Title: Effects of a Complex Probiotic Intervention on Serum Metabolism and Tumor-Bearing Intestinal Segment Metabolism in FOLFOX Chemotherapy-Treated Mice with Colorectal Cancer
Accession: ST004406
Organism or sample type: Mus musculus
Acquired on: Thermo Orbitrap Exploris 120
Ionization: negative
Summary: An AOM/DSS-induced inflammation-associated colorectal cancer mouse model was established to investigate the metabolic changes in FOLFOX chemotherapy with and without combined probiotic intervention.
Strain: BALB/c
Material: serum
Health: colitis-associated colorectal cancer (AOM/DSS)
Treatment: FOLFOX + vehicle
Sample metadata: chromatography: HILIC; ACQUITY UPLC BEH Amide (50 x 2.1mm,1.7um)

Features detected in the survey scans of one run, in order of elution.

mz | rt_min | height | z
344.100 | 3.74 | 9.8e4 | -
113.024 | 3.74 | 9.6e4 | -
311.108 | 3.74 | 8.5e4 | -
566.169 | 3.74 | 8.3e4 | -
227.201 | 3.74 | 8.0e4 | -
506.149 | 3.74 | 7.4e4 | -
87.008 | 3.74 | 7.3e4 | -
283.028 | 3.74 | 6.7e4 | -
257.042 | 3.74 | 6.4e4 | -
163.024 | 3.74 | 6.3e4 | -
147.946 | 3.74 | 5.9e4 | -
253.055 | 3.74 | 5.4e4 | -
109.040 | 3.74 | 5.2e4 | -
173.092 | 3.74 | 5.1e4 | -
142.998 | 3.74 | 5.1e4 | -
356.993 | 3.74 | 4.9e4 | -
586.084 | 3.74 | 4.8e4 | -
332.088 | 3.74 | 4.7e4 | -
71.013 | 3.74 | 4.7e4 | -
562.123 | 3.74 | 4.6e4 | -
481.007 | 3.74 | 4.5e4 | -
420.101 | 3.74 | 4.2e4 | -
200.032 | 3.74 | 4.1e4 | -
241.043 | 3.74 | 4.1e4 | -
122.024 | 3.74 | 3.7e4 | -
485.050 | 3.74 | 3.7e4 | -
85.029 | 3.74 | 3.6e4 | -
588.151 | 3.74 | 3.6e4 | -
648.172 | 3.74 | 3.6e4 | -
125.024 | 3.74 | 3.5e4 | -
203.103 | 3.74 | 3.4e4 | -
652.216 | 3.74 | 3.3e4 | -
199.169 | 3.74 | 3.2e4 | -
105.019 | 3.74 | 3.1e4 | -
112.040 | 3.74 | 3.0e4 | -
149.046 | 3.74 | 3.0e4 | -
89.024 | 3.76 | 1.3e6 | 1
193.034 | 3.76 | 1.2e6 | 1
272.085 | 3.76 | 8.2e5 | 1
73.029 | 3.76 | 7.9e5 | -
318.094 | 3.76 | 7.4e5 | -
171.005 | 3.76 | 7.3e5 | -
131.046 | 3.76 | 5.7e5 | 1
256.094 | 3.76 | 5.0e5 | -
302.100 | 3.76 | 4.9e5 | -
103.003 | 3.76 | 4.8e5 | -
99.008 | 3.76 | 4.0e5 | -
210.053 | 3.76 | 3.8e5 | -
101.024 | 3.76 | 3.7e5 | -
282.251 | 3.76 | 3.7e5 | -
253.008 | 3.76 | 2.9e5 | -
299.096 | 3.76 | 2.9e5 | -
398.119 | 3.76 | 2.6e5 | 1
319.089 | 3.76 | 2.5e5 | -
103.040 | 3.76 | 2.3e5 | -
228.063 | 3.76 | 2.3e5 | -
187.108 | 3.76 | 2.1e5 | -
77.054 | 3.76 | 1.5e5 | -
285.069 | 3.76 | 1.3e5 | -
120.038 | 3.76 | 9.6e4 | -
304.235 | 3.76 | 9.6e4 | -
399.003 | 3.76 | 9.5e4 | -
112.985 | 3.76 | 9.1e4 | -
231.059 | 3.76 | 8.5e4 | -
191.019 | 3.76 | 8.4e4 | -
168.077 | 3.76 | 7.9e4 | -
94.980 | 3.76 | 7.4e4 | -
102.027 | 3.76 | 6.9e4 | -
113.035 | 3.76 | 6.5e4 | -
361.085 | 3.76 | 6.4e4 | -
245.074 | 3.76 | 6.1e4 | -
294.178 | 3.76 | 6.1e4 | -
388.147 | 3.76 | 5.7e4 | -
317.001 | 3.76 | 5.6e4 | -
125.900 | 3.76 | 5.6e4 | -
281.239 | 3.76 | 5.6e4 | -
221.153 | 3.76 | 5.5e4 | -
236.104 | 3.76 | 5.4e4 | -
98.024 | 3.76 | 5.1e4 | -
249.015 | 3.76 | 4.5e4 | -
504.082 | 3.76 | 4.4e4 | -
75.008 | 3.76 | 4.3e4 | -
683.098 | 3.76 | 4.2e4 | 1
224.068 | 3.76 | 3.8e4 | -
114.019 | 3.76 | 3.8e4 | -
129.055 | 3.76 | 3.5e4 | -
233.102 | 3.76 | 3.4e4 | -
90.009 | 3.76 | 3.2e4 | -
174.992 | 3.76 | 3.2e4 | -
175.024 | 3.76 | 3.1e4 | -
297.279 | 3.76 | 2.9e4 | -
189.012 | 3.77 | 5.0e5 | -
131.034 | 3.77 | 3.5e5 | -
201.996 | 3.77 | 2.4e5 | -
216.023 | 3.77 | 2.2e5 | -
200.056 | 3.77 | 1.4e5 | -
202.071 | 3.77 | 1.2e5 | -
278.012 | 3.77 | 1.2e5 | -
206.021 | 3.77 | 6.2e4 | -
139.001 | 3.77 | 5.5e4 | -
258.070 | 3.77 | 4.7e4 | -
186.037 | 3.77 | 4.1e4 | -
261.133 | 3.77 | 3.2e4 | -
221.003 | 3.77 | 3.1e4 | -
188.056 | 3.78 | 3.9e5 | -
175.060 | 3.78 | 8.8e4 | -
220.006 | 3.78 | 3.7e4 | -
239.039 | 3.78 | 3.3e4 | -
121.032 | 3.79 | 5.5e5 | -
254.014 | 3.79 | 6.6e4 | -
418.118 | 3.79 | 5.4e4 | -
311.073 | 3.79 | 3.5e4 | -
214.048 | 3.80 | 6.8e5 | 1
246.097 | 3.80 | 1.1e5 | -
142.050 | 3.80 | 7.5e4 | -
425.122 | 3.80 | 5.8e4 | -
299.025 | 3.80 | 4.6e4 | -
296.050 | 3.80 | 3.7e4 | -
101.024 | 3.82 | 1.8e5 | -
143.034 | 3.82 | 1.5e5 | -
246.022 | 3.82 | 9.6e4 | -
99.045 | 3.82 | 4.5e4 | -
174.040 | 3.83 | 8.7e5 | -
174.088 | 3.83 | 3.3e5 | 1
404.103 | 3.83 | 1.7e5 | 1
259.065 | 3.83 | 1.1e5 | -
131.082 | 3.83 | 1.0e5 | -
256.090 | 3.83 | 4.7e4 | -
342.138 | 3.83 | 4.5e4 | -
253.048 | 3.83 | 3.9e4 | -
381.083 | 3.83 | 3.3e4 | -
401.129 | 3.84 | 3.5e4 | -
147.029 | 3.85 | 1.6e5 | 1
205.071 | 3.85 | 1.4e5 | -
156.030 | 3.85 | 6.6e4 | -
237.083 | 3.87 | 6.5e4 | -
146.045 | 3.88 | 1.1e6 | 1
152.059 | 3.88 | 7.7e5 | -
416.177 | 3.88 | 2.1e5 | -
231.023 | 3.88 | 2.1e5 | -
237.036 | 3.88 | 1.4e5 | -
173.056 | 3.88 | 1.2e5 | -
250.030 | 3.88 | 6.2e4 | -
359.043 | 3.88 | 5.3e4 | -
365.057 | 3.88 | 5.2e4 | -
168.027 | 3.88 | 4.8e4 | -
674.813 | 3.88 | 4.5e4 | 2
256.043 | 3.88 | 4.3e4 | -
321.094 | 3.88 | 4.2e4 | -
343.076 | 3.88 | 3.7e4 | -
314.096 | 3.88 | 3.5e4 | -
332.033 | 3.88 | 3.5e4 | -
288.119 | 3.89 | 8.8e4 | 1
307.113 | 3.89 | 4.0e4 | -
330.030 | 3.89 | 3.6e4 | -
218.066 | 3.89 | 3.5e4 | -
300.084 | 3.95 | 1.7e5 | -
226.048 | 3.95 | 1.5e5 | -
321.062 | 3.95 | 6.3e4 | -
503.209 | 3.95 | 4.5e4 | -
322.066 | 3.95 | 3.2e4 | -
377.052 | 3.96 | 3.7e4 | -
217.082 | 3.97 | 3.4e4 | -
89.024 | 4.00 | 3.2e5 | -
239.114 | 4.00 | 2.7e5 | 1
324.092 | 4.00 | 8.6e4 | -
321.117 | 4.00 | 2.9e4 | -
386.032 | 4.01 | 7.1e4 | -
312.108 | 4.01 | 3.0e4 | -
89.024 | 4.06 | 3.4e5 | -
225.098 | 4.06 | 2.1e5 | -
162.939 | 4.06 | 3.8e4 | -
344.957 | 4.06 | 3.5e4 | -
247.093 | 4.06 | 3.5e4 | -
235.953 | 4.07 | 2.8e5 | -
313.930 | 4.07 | 1.9e5 | -
277.999 | 4.07 | 1.3e5 | -
88.988 | 4.07 | 5.6e4 | -
355.977 | 4.07 | 4.9e4 | 1
391.907 | 4.07 | 3.6e4 | -
167.931 | 4.07 | 3.4e4 | -
217.991 | 4.07 | 3.0e4 | -
288.949 | 4.10 | 1.2e6 | -
203.066 | 4.10 | 5.7e4 | -
300.108 | 4.10 | 5.7e4 | -
576.755 | 4.11 | 5.0e5 | -
195.926 | 4.12 | 1.9e6 | -
236.882 | 4.12 | 1.8e6 | -
176.916 | 4.12 | 1.7e6 | -
141.016 | 4.12 | 1.6e6 | -
336.857 | 4.12 | 1.3e6 | -
254.893 | 4.12 | 1.2e6 | -
456.806 | 4.12 | 1.0e6 | -
97.959 | 4.12 | 7.9e5 | -
472.780 | 4.12 | 6.5e5 | -
314.875 | 4.12 | 5.1e5 | -
79.957 | 4.12 | 4.0e5 | -
232.882 | 4.12 | 3.6e5 | -
352.831 | 4.12 | 3.4e5 | -
118.941 | 4.12 | 3.1e5 | -
